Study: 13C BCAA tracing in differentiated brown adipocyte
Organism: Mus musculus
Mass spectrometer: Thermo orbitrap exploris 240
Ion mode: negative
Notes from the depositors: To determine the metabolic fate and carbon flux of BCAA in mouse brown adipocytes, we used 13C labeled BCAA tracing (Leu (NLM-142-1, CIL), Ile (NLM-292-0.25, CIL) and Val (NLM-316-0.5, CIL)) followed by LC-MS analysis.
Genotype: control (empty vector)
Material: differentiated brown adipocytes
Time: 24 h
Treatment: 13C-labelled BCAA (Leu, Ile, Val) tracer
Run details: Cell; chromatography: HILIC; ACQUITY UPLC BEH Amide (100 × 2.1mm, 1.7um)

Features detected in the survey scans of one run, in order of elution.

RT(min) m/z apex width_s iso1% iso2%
0.72 183.139 3.3e5 3 - -
0.72 436.255 3.2e5 3 - -
0.72 153.985 2.9e5 4 - -
0.72 393.267 2.8e5 7 - -
0.72 340.210 2.8e5 3 - -
0.72 353.210 2.7e5 3 - -
0.72 235.182 2.4e5 5 - -
0.72 179.071 2.4e5 9 - -
0.72 227.165 2.3e5 4 - -
0.72 199.134 2.0e5 3 - -
0.72 227.997 2.0e5 3 - -
0.72 303.182 1.6e5 4 - -
0.72 115.040 1.4e5 8 - -
0.74 201.026 1.0e6 5 20 18
0.74 238.959 7.7e5 8 - -
0.74 268.098 5.2e5 3 - -
0.74 307.176 2.9e5 3 - -
0.74 374.879 8.5e4 6 - -
0.75 356.171 1.0e6 4 - -
0.75 316.921 9.9e5 4 - -
0.75 143.991 6.8e5 7 - -
0.75 244.897 5.9e5 3 - -
0.75 162.940 5.3e5 5 - -
0.75 225.927 4.7e5 5 - -
0.75 332.895 3.8e5 5 - -
0.75 401.899 3.8e5 5 - -
0.75 243.899 3.5e5 3 - -
0.75 417.872 2.6e5 3 - -
0.75 247.918 1.8e5 3 - -
0.75 245.895 1.8e5 3 - -
0.75 333.145 1.6e5 3 - -
0.75 148.970 1.2e5 3 - -
0.75 508.313 1.0e5 3 - -
0.75 143.071 7.9e4 8 - -
0.77 124.984 2.0e5 9 - -
0.77 231.043 1.3e5 5 - -
0.77 293.161 8.0e4 7 - -
0.78 225.111 2.2e5 5 - -
0.78 119.017 2.0e5 16 - -
0.78 289.959 2.0e5 4 - -
0.78 242.101 1.6e5 5 - -
0.79 239.127 8.6e5 5 11 -
0.79 188.952 8.0e5 3 - -
0.79 253.112 5.2e5 5 - -
0.79 179.038 3.3e5 11 - -
0.79 116.973 2.1e5 21 - -
0.79 154.981 1.4e5 8 - -
0.79 321.130 1.2e5 5 - -
0.79 255.101 1.1e5 4 - -
0.79 286.984 1.0e5 4 - -
0.79 215.082 7.5e4 4 - -
0.81 241.022 6.6e5 9 9 -
0.81 245.043 3.2e5 9 17 -
0.81 292.015 2.6e5 7 - -
0.81 91.055 2.2e5 13 - -
0.81 229.145 2.2e5 7 - -
0.81 248.018 2.0e5 9 - -
0.81 294.012 1.6e5 7 - -
0.81 232.925 1.6e5 10 - -
0.81 75.009 1.4e5 32 - -
0.81 237.080 1.2e5 8 - -
0.81 220.999 1.1e5 8 - -
0.81 209.045 1.0e5 7 - -
0.81 72.993 9.5e4 31 - -
0.81 314.928 9.2e4 9 - -
0.81 252.116 8.2e4 13 - -
0.81 329.989 8.0e4 4 - -
0.82 158.977 1.2e6 12 7 -
0.82 126.936 3.1e5 11 - -
0.82 286.968 1.6e5 8 - -
0.82 337.024 1.3e5 4 - -
0.82 207.965 8.7e4 10 - -
0.82 130.957 8.6e4 13 - -
0.82 84.009 8.1e4 13 - -
0.82 186.018 7.7e4 5 - -
0.82 255.224 7.4e4 3 - -
0.84 179.038 3.2e5 3 - -
0.84 205.072 2.5e5 14 - -
0.84 284.971 2.3e5 10 - -
0.84 289.942 1.2e5 10 - -
0.84 260.926 8.2e4 8 - -
0.85 190.949 1.0e6 5 - -
0.85 262.923 9.8e4 8 - -
0.85 317.251 8.5e4 5 - -
0.85 228.034 7.9e4 8 - -
0.86 227.202 1.1e6 5 17 -
0.86 206.961 1.0e6 12 - -
0.86 160.974 7.0e5 11 - -
0.86 206.997 3.6e5 15 - -
0.86 287.945 1.9e5 10 - -
0.88 133.992 3.8e5 9 - -
0.88 225.186 1.8e5 5 - -
0.88 213.186 1.5e5 7 - -
0.89 114.995 3.8e5 28 - -
0.89 186.046 1.6e5 32 - -
0.89 149.025 1.6e5 26 - -
0.89 233.973 1.4e5 8 - -
0.91 115.004 2.8e5 3 - -
0.91 321.105 1.3e5 8 - -
0.91 235.970 1.1e5 7 - -
0.91 239.096 8.2e4 6 - -
0.92 211.059 1.1e6 10 - -
0.92 202.068 2.5e5 5 - -
0.92 277.181 1.8e5 3 - -
0.92 273.111 1.4e5 9 - -
0.92 227.033 1.3e5 9 - -
0.92 193.072 1.2e5 11 - -
0.92 230.007 1.1e5 8 - -
0.92 189.011 1.1e5 9 - -
0.92 253.040 8.4e4 11 - -
0.93 112.955 7.4e5 12 - -
0.93 214.033 6.9e5 9 21 -
0.93 113.991 6.8e5 24 - -
0.93 129.053 6.4e5 9 - -
0.93 415.322 4.8e5 4 37 -
0.93 131.060 4.6e5 10 - -
0.93 203.087 3.6e5 3 - -
0.93 173.072 1.8e5 5 - -
0.93 223.061 1.8e5 5 - -
0.93 278.012 1.5e5 9 - -
0.93 281.134 1.3e5 4 - -
0.93 113.007 1.3e5 14 - -
0.93 127.004 1.2e5 10 - -
0.93 155.108 1.1e5 5 - -
0.93 251.114 1.0e5 5 - -
0.93 184.938 9.2e4 17 - -
0.93 429.301 8.1e4 4 - -
0.93 197.933 7.9e4 7 - -
0.95 129.059 7.4e5 10 - -
0.95 112.004 5.7e5 19 - -
0.95 203.962 5.3e5 8 - -
0.95 205.960 4.7e5 4 - -
0.95 236.027 3.6e5 9 - -
0.95 187.014 3.1e5 9 - -
0.95 95.952 2.8e5 9 - -
0.95 344.219 2.5e5 3 - -
0.95 378.118 2.2e5 7 - -
0.95 286.124 2.0e5 4 - -
0.95 71.014 1.8e5 7 - -
0.95 307.176 1.8e5 4 - -
0.95 219.050 1.4e5 8 - -
0.95 191.056 1.2e5 8 - -
0.95 341.244 1.1e5 4 - -
0.95 345.079 1.0e5 6 - -
0.95 92.928 1.0e5 22 - -
0.95 467.180 9.3e4 6 - -
0.96 193.034 7.2e5 10 - -
0.96 187.042 5.5e5 34 - -
0.96 334.902 4.5e5 3 - -
0.96 281.101 4.3e5 7 19 -
0.96 233.053 3.4e5 9 - -
0.96 101.061 3.1e5 9 - -
0.96 457.303 2.9e5 5 - -
0.96 268.098 2.5e5 3 - -
0.96 451.206 2.5e5 6 - -
0.96 375.144 1.8e5 7 - -
0.96 372.098 1.8e5 6 - -
0.96 209.009 1.6e5 9 - -
0.96 361.032 1.6e5 8 - -
0.96 216.076 1.5e5 10 - -
0.96 439.166 1.4e5 5 - -
0.96 225.044 1.4e5 6 - -
0.96 231.043 1.3e5 3 - -
0.96 369.123 1.2e5 7 - -
0.96 145.051 8.2e4 9 - -
0.96 379.216 7.5e4 5 - -
0.98 309.115 5.9e5 6 - -
0.98 133.069 5.3e5 8 - -
0.98 445.186 3.6e5 5 - -
0.98 292.138 3.6e5 5 - -
0.98 332.905 3.5e5 3 - -
0.98 303.095 3.4e5 8 - -
0.98 231.064 3.2e5 9 - -
0.98 195.032 2.5e5 9 - -
0.98 299.082 2.1e5 9 - -
0.98 336.899 2.0e5 6 - -
0.98 292.015 2.0e5 5 - -
0.98 351.099 1.6e5 7 - -
0.98 207.087 1.5e5 9 - -
0.98 355.010 1.4e5 6 - -
0.98 180.067 1.4e5 13 - -
0.98 204.924 1.3e5 9 - -
0.98 286.118 1.2e5 7 - -
0.98 249.098 1.2e5 6 - -
0.98 357.007 1.1e5 16 - -
0.98 482.295 1.1e5 15 - -
0.98 305.031 1.1e5 10 - -
0.99 106.078 5.2e5 10 - -
0.99 89.043 1.7e5 9 - -
0.99 277.088 1.3e5 6 - -
0.99 90.083 8.6e4 9 - -
1.01 203.086 5.8e5 11 - -
1.01 135.082 3.8e5 8 - -
1.01 222.913 2.5e5 10 - -
1.01 281.041 1.5e5 6 - -
1.01 505.082 1.3e5 3 - -
1.01 154.037 1.1e5 8 - -
1.01 499.062 1.1e5 3 - -
1.01 129.063 1.1e5 6 - -
1.01 94.925 9.2e4 10 - -
1.01 507.079 8.8e4 3 - -
1.01 428.098 8.3e4 4 - -
1.02 342.993 5.3e5 6 - -
1.02 129.059 5.1e5 11 - -
1.02 340.996 4.6e5 8 - -
1.02 362.990 3.2e5 6 - -
1.02 224.114 3.2e5 21 - -
1.02 79.957 3.1e5 8 - -
1.02 364.987 2.1e5 6 - -
1.02 224.910 1.8e5 12 - -
1.02 112.052 9.9e4 8 - -
1.02 369.186 9.9e4 4 - -
1.04 129.092 2.1e5 9 - -
1.04 351.010 2.0e5 4 - -
1.04 560.954 9.8e4 4 - -
1.04 346.013 9.5e4 5 - -
1.05 148.040 4.8e5 21 - -
1.05 288.926 1.8e5 14 - -
1.05 558.957 1.4e5 4 - -
1.05 478.860 1.0e5 4 - -
1.05 356.970 8.9e4 4 - -
1.05 95.025 8.3e4 13 - -
1.05 483.971 7.4e4 5 - -
1.06 85.029 2.5e5 21 - -
1.06 146.025 2.3e5 16 - -
1.06 105.989 1.4e5 21 - -
1.06 276.930 1.2e5 10 - -
1.06 166.062 9.9e4 3 - -
1.06 193.026 9.8e4 10 - -
1.08 195.008 1.1e6 12 - -
1.08 101.024 3.2e5 15 - -
1.08 182.989 2.3e5 87 - -
1.08 271.958 2.0e5 16 - -
1.08 350.890 1.5e5 10 - -
1.08 393.882 1.5e5 10 - -
1.08 377.908 1.5e5 11 - -
1.08 309.953 1.4e5 6 - -
1.08 273.955 1.4e5 16 - -
1.08 296.000 1.1e5 4 - -
1.08 289.980 1.1e5 6 - -
1.08 130.014 1.0e5 22 - -
1.09 140.986 1.0e6 8 - -
1.09 188.944 9.0e5 11 - -
1.09 190.941 5.5e5 6 - -
1.09 106.041 4.4e5 11 - -
1.09 336.914 2.9e5 13 - -
1.09 422.078 2.2e5 7 - -
1.09 630.804 1.5e5 10 - -
1.09 243.899 1.5e5 11 - -
1.09 424.075 1.4e5 18 - -
1.09 353.918 1.3e5 4 - -
1.09 249.911 1.3e5 11 - -
1.09 385.905 1.3e5 8 - -
1.09 402.896 1.2e5 10 - -
1.09 121.089 8.6e4 16 - -
1.09 290.969 8.4e4 10 - -
1.11 418.863 9.8e5 10 - -
1.11 190.953 9.8e5 10 - -
1.11 190.958 7.0e5 14 - -
1.11 119.947 5.1e5 61 - -
1.11 216.985 2.7e5 4 - -
1.11 201.071 2.1e5 29 - -
1.11 331.888 1.2e5 44 - -
1.11 330.981 1.1e5 8 - -
1.12 284.940 1.2e6 15 11 -
1.12 202.967 1.2e6 5 - -
1.12 272.952 1.1e6 47 - -
1.12 203.086 8.9e5 25 - -
1.12 416.866 7.6e5 10 - -
1.12 202.089 6.5e5 22 - -
1.12 188.961 5.2e5 10 - -
1.12 289.903 4.8e5 44 - -
1.12 291.900 3.0e5 16 - -
1.12 616.828 2.8e5 13 - -
1.12 193.108 2.5e5 10 - -
1.12 149.987 2.3e5 10 - -
1.12 202.064 2.2e5 29 - -
1.12 612.834 1.7e5 8 - -
1.12 202.107 1.6e5 8 - -
1.12 632.802 1.5e5 9 - -
1.12 239.023 1.5e5 12 - -
1.12 202.043 1.4e5 13 - -
1.12 458.851 1.4e5 6 - -
1.12 333.885 1.1e5 12 - -
1.12 119.994 1.0e5 9 - -
1.12 180.934 1.0e5 10 - -
1.14 246.910 1.2e6 17 - -
1.14 78.919 1.1e6 4 - -
1.14 248.907 1.0e6 16 - -
1.14 353.048 9.8e5 9 24 -
1.14 326.987 5.5e5 12 - -
1.14 328.984 3.6e5 14 - -
1.14 614.831 3.0e5 11 - -
1.14 487.867 2.1e5 11 - -
1.14 358.907 1.7e5 26 - -
1.14 225.927 1.2e5 21 - -
1.14 184.029 1.2e5 11 - -
1.15 365.020 9.0e5 9 17 77
1.15 321.220 8.5e5 4 - -
1.15 384.901 6.4e5 9 - -
1.15 406.883 5.7e5 11 16 -
1.15 88.004 5.4e5 42 - -
1.15 420.860 4.4e5 11 - -
1.15 250.904 3.9e5 13 - -
1.15 211.038 3.6e5 9 - -
1.15 262.884 2.8e5 10 - -
1.15 122.973 2.4e5 5 - -
1.15 425.059 2.2e5 9 - -
1.15 296.099 2.0e5 10 - -
1.15 149.995 1.7e5 40 - -
1.15 419.867 1.6e5 11 - -
1.15 489.864 9.9e4 11 - -
1.17 286.937 9.0e5 15 - -
1.17 203.087 7.6e5 13 - -
1.17 288.934 2.3e5 11 - -
1.17 485.870 1.9e5 14 - -
1.17 460.848 1.8e5 10 - -
1.17 483.135 1.6e5 10 - -
1.17 202.977 1.4e5 28 - -
1.17 369.014 1.4e5 10 - -
1.17 201.059 1.3e5 14 - -
1.17 201.007 1.3e5 16 - -
1.18 202.054 3.9e5 10 - -
1.18 423.062 3.0e5 9 - -
1.18 277.923 2.6e5 12 - -
1.18 180.842 2.4e5 5 - -
1.18 269.080 1.9e5 9 - -
1.18 224.884 1.9e5 5 - -
1.18 253.040 1.8e5 9 - -
1.18 287.995 1.7e5 10 - -
1.18 175.061 1.7e5 13 - -
1.18 294.855 1.3e5 9 - -
1.18 133.051 1.1e5 8 - -
1.19 163.896 1.0e6 7 - -
1.19 165.894 9.5e5 7 - -
1.19 292.858 3.3e5 5 - -
1.19 178.844 3.2e5 4 - -
1.19 226.882 3.1e5 5 - -
1.19 182.825 3.1e5 3 - -
1.19 264.881 3.0e5 13 - -
1.19 290.860 2.7e5 5 - -
1.19 315.027 2.2e5 4 - -
1.19 293.124 2.2e5 13 - -
1.19 421.864 1.5e5 9 - -
1.19 181.868 1.3e5 7 - -
1.19 485.132 1.1e5 9 - -
1.21 143.913 2.0e5 7 - -
1.21 323.010 1.9e5 9 - -
1.21 325.007 1.6e5 6 - -
1.21 141.915 1.5e5 6 - -
1.21 364.987 1.3e5 15 - -
1.21 179.871 1.2e5 5 - -
1.21 278.057 1.0e5 4 - -
1.22 370.987 3.1e5 4 - -
1.22 150.023 2.5e5 6 - -
1.22 372.985 2.4e5 5 - -
1.22 244.025 2.3e5 7 - -
1.22 202.098 2.1e5 25 - -
1.22 262.953 1.4e5 5 - -
1.24 79.957 5.0e5 14 - -
1.24 306.156 2.2e5 10 - -
1.24 323.002 1.4e5 14 - -
1.24 329.153 1.2e5 7 - -
1.24 249.113 1.1e5 32 - -
1.24 296.994 1.0e5 8 - -
1.24 98.025 9.9e4 7 - -
1.25 356.171 3.7e5 12 - -
1.25 179.038 2.0e5 9 - -
1.25 87.045 1.9e5 10 - -
1.25 294.073 7.6e4 7 - -
1.27 118.050 4.1e5 7 - -
1.27 190.958 2.2e5 10 - -
1.27 268.096 2.0e5 8 - -
1.27 147.012 1.9e5 31 - -
1.27 210.950 1.7e5 24 - -
1.27 187.015 1.3e5 7 - -
1.27 295.991 1.1e5 6 - -
1.27 134.046 1.1e5 10 - -
1.27 248.080 9.8e4 11 - -
1.28 135.073 1.0e6 13 - -
1.28 293.176 7.3e5 12 - -
1.28 135.082 2.5e5 5 - -
1.28 129.060 2.4e5 9 - -
1.28 203.055 1.9e5 7 - -
1.28 273.105 1.6e5 10 - -
1.28 216.045 1.2e5 8 - -
1.28 95.025 8.2e4 6 - -
1.28 195.032 8.0e4 8 - -
1.30 155.002 1.2e6 6 - -
1.30 272.102 3.1e5 10 - -
1.30 252.101 2.5e5 14 - -
1.30 160.974 2.3e5 17 - -
1.30 164.056 2.2e5 8 - -
1.30 214.033 1.9e5 9 - -
1.30 114.995 1.7e5 5 - -
1.30 157.051 1.1e5 9 - -
1.30 281.041 1.1e5 9 - -
1.31 129.059 4.5e5 10 - -
1.31 295.115 3.0e5 9 - -
1.31 202.092 2.9e5 31 - -
